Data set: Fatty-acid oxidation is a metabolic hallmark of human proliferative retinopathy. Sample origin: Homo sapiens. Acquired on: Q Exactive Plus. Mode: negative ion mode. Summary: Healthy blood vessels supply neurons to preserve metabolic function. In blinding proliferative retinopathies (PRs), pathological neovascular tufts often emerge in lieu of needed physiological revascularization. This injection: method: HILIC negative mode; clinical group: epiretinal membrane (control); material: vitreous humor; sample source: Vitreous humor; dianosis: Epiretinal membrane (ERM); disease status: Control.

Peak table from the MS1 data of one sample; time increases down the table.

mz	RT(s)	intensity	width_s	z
468.286	849	4.9e5	49	-
425.292	849	4.1e5	42	-
494.302	849	4.0e5	61	-
390.255	849	2.6e5	41	1
554.372	849	2.6e5	38	1
175.035	849	2.4e5	9	-
408.284	849	2.2e5	37	-
255.017	849	1.8e5	36	-
194.979	849	1.8e5	59	-
451.307	849	1.7e5	30	-
172.951	849	5.0e5	10	-
627.360	850	1.5e5	12	-
433.297	850	1.0e6	38	-
599.382	850	2.2e5	39	-
156.944	851	6.7e5	48	-
136.991	851	4.5e5	38	-
132.996	851	2.7e5	35	-
449.292	851	2.4e5	25	-
364.239	851	2.2e5	31	-
467.302	853	1.9e5	30	-
401.078	854	1.6e5	24	-
315.254	854	4.5e5	10	-
89.024	854	1.8e6	6	-
212.086	854	2.9e5	51	-
215.074	854	2.3e5	43	-
213.075	854	2.2e5	29	-
173.009	854	5.1e5	61	-
407.281	855	1.0e6	42	-
497.313	855	2.3e5	31	-
175.037	855	2.0e5	2	-
108.996	855	1.0e6	6	-
512.331	855	5.6e5	47	-
434.300	855	2.3e5	29	-
416.271	855	1.8e5	29	-
435.276	855	1.6e5	16	-
156.952	855	1.5e5	51	-
212.084	856	2.6e5	38	-
172.951	856	4.6e5	8	-
212.065	856	3.1e5	33	-
89.024	856	1.8e6	3	-
307.098	856	7.3e5	17	1
214.082	856	1.7e5	12	-
96.976	857	3.2e5	60	-
175.035	857	2.4e5	6	-
155.947	857	9.5e5	2	-
95.980	858	5.4e5	21	-
172.950	858	4.4e5	8	-
493.318	858	2.4e5	34	-
691.387	858	2.0e5	34	1
635.360	858	1.7e5	34	-
214.082	859	1.8e5	3	-
205.160	859	1.7e5	4	-
155.947	859	8.3e5	2	-
89.024	859	1.8e6	1	-
235.954	859	3.9e5	68	-
119.017	860	6.8e5	38	-
365.223	860	2.0e5	38	-
76.970	861	1.9e6	3	-
172.952	861	3.7e5	3	-
281.249	861	2.2e5	19	-
214.082	861	2.0e5	14	-
175.037	861	2.0e5	4	-
233.155	861	2.8e5	5	1
173.961	861	1.9e5	24	-
116.929	861	1.9e5	16	-
108.996	862	1.1e6	19	-
175.035	862	2.7e5	9	-
257.070	862	2.4e5	64	-
227.202	863	1.5e5	12	-
209.074	863	1.7e5	18	-
76.970	864	1.7e6	1	-
141.011	864	1.8e5	9	-
105.019	865	5.4e5	56	-
175.036	865	2.4e5	6	-
497.276	865	1.7e5	38	-
172.952	865	3.8e5	3	-
250.145	866	1.6e5	6	-
121.030	867	3.8e5	50	-
76.970	867	1.7e6	3	-
172.950	867	4.0e5	17	-
76.970	868	1.5e6	4	-
309.175	870	1.5e5	4	-
116.072	871	1.7e5	53	-
199.170	872	2.3e5	13	-
212.065	872	2.5e5	14	-
213.075	872	1.5e5	10	-
265.148	872	7.5e5	5	1
492.286	872	2.3e5	41	-
337.206	873	3.8e5	4	-
76.970	873	1.1e6	2	-
155.947	873	7.4e5	1	-
271.085	874	1.9e6	92	-
155.947	874	7.3e5	11	-
514.302	874	2.6e5	42	-
175.036	874	2.5e5	15	-
175.037	874	2.1e5	11	-
311.169	875	4.1e5	7	-
277.184	876	1.7e5	8	-
325.185	877	4.5e5	6	-
176.043	878	1.5e6	61	-
